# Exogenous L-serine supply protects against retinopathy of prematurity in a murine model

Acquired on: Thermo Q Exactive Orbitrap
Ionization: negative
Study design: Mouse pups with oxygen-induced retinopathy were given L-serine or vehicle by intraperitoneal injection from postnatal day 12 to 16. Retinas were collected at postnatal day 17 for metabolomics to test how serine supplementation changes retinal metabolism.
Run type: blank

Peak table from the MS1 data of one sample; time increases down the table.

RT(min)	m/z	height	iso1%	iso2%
27.75	163.061	3.1e4	-	-
27.75	125.034	1.1e4	-	-
27.75	111.019	1.1e4	-	-
27.75	134.046	8.0e3	-	-
27.75	94.029	7.2e3	-	-
27.77	190.072	8.1e3	-	-
27.79	97.039	6.8e3	-	-
27.82	95.024	1.8e4	-	-
27.82	108.019	1.6e4	-	-
27.82	133.051	1.4e4	-	-
27.82	105.044	1.4e4	-	-
27.82	68.013	1.4e4	-	-
27.82	82.029	1.3e4	-	-
27.82	123.055	1.2e4	-	-
27.82	171.066	1.1e4	-	-
27.82	159.066	1.1e4	-	-
27.82	138.066	8.9e3	-	-
27.82	119.024	8.7e3	-	-
27.82	161.045	7.8e3	-	-
27.82	164.045	7.1e3	-	-
27.82	140.045	6.9e3	-	-
27.82	99.019	6.2e3	-	-
27.84	148.050	3.4e4	-	-
27.84	145.050	3.1e4	-	-
27.84	136.050	2.8e4	-	-
27.84	110.035	2.4e4	-	-
27.84	92.024	2.4e4	-	-
27.84	134.035	2.2e4	-	-
27.84	81.045	1.8e4	-	-
27.84	107.024	1.8e4	-	-
27.84	130.040	1.5e4	-	-
27.84	121.039	1.4e4	-	-
27.84	175.061	1.3e4	-	-
27.84	187.061	1.3e4	-	-
27.84	147.066	1.2e4	-	-
27.84	166.061	1.1e4	-	-
27.84	152.045	8.6e3	-	-
27.84	144.055	8.3e3	-	-
27.84	139.050	7.1e3	-	-
27.84	173.045	7.0e3	-	-
27.84	205.071	7.0e3	-	-
27.84	116.024	6.9e3	-	-
27.84	138.029	6.3e3	-	-
27.84	178.061	6.1e3	-	-
27.86	196.935	1.3e4	-	-
27.86	221.918	5.9e3	-	-
27.91	76.956	1.1e4	-	-
27.93	94.996	3.6e4	-	-
27.93	136.935	2.0e4	-	-
27.95	172.997	2.5e4	-	-
27.95	84.701	6.4e3	-	-
27.98	138.951	5.9e3	-	-
28.00	74.992	6.8e3	-	-
28.02	172.916	2.7e4	-	-
28.02	154.982	1.4e4	-	-
28.02	147.028	9.0e3	-	-
28.02	84.701	5.9e3	-	-
28.07	118.992	1.0e4	-	-
28.09	94.995	2.3e4	-	-
28.14	134.046	9.0e3	-	-
28.16	172.915	3.2e4	-	-
28.18	176.928	2.5e4	-	-
28.21	172.998	2.5e4	-	-
28.21	76.981	1.0e4	-	-
28.23	136.935	1.9e4	-	-
28.23	78.383	5.7e3	-	-
28.25	128.966	5.6e3	-	-
28.28	149.045	7.1e3	-	-
28.28	84.701	6.9e3	-	-
28.28	74.992	6.5e3	-	-
28.30	145.097	5.6e3	-	-
28.34	78.383	6.8e3	-	-
28.39	154.980	1.4e4	-	-
28.44	149.045	7.4e3	-	-
28.46	176.928	2.2e4	-	-
28.48	136.935	2.1e4	-	-
28.48	121.020	6.4e3	-	-
28.51	175.061	7.2e3	-	-
28.53	119.024	5.7e3	-	-
28.55	189.077	6.4e3	-	-
28.55	221.917	5.8e3	-	-
28.57	74.992	6.0e3	-	-
28.57	84.701	5.8e3	-	-
28.69	120.019	3.0e4	-	-
28.69	136.935	2.1e4	-	-
28.76	175.061	7.4e3	-	-
28.78	189.077	5.9e3	-	-
28.80	176.928	2.3e4	-	-
28.80	78.383	6.5e3	-	-
28.82	147.028	8.2e3	-	-
28.82	88.488	6.3e3	-	-
28.85	216.917	9.4e3	-	-
28.85	84.700	6.6e3	-	-
28.92	154.912	1.3e4	-	-
28.94	172.915	3.2e4	-	-
29.01	78.384	7.1e3	-	-
29.03	149.045	8.2e3	-	-
29.03	84.699	6.8e3	-	-
29.08	84.699	7.1e3	-	-
29.12	205.071	6.1e3	-	-
29.21	216.920	1.5e4	-	-
29.24	172.997	2.6e4	-	-
29.24	78.384	6.1e3	-	-
29.26	172.916	1.7e4	-	-
29.26	76.957	5.6e3	-	-
29.28	149.045	1.0e4	-	-
29.30	175.061	1.0e4	-	-
29.30	134.046	7.9e3	-	-
29.35	154.980	1.3e4	-	-
29.35	119.024	9.7e3	-	-
29.40	136.935	2.2e4	-	-
29.51	172.999	2.3e4	-	-
29.51	154.982	1.3e4	-	-
29.51	76.981	9.5e3	-	-
29.51	119.040	7.8e3	-	-
29.60	175.061	1.2e4	-	-
29.63	161.045	8.6e3	-	-
29.67	173.960	8.3e3	-	-
29.69	94.963	3.4e4	-	-
29.88	149.045	1.1e4	-	-
29.88	161.045	8.5e3	-	-
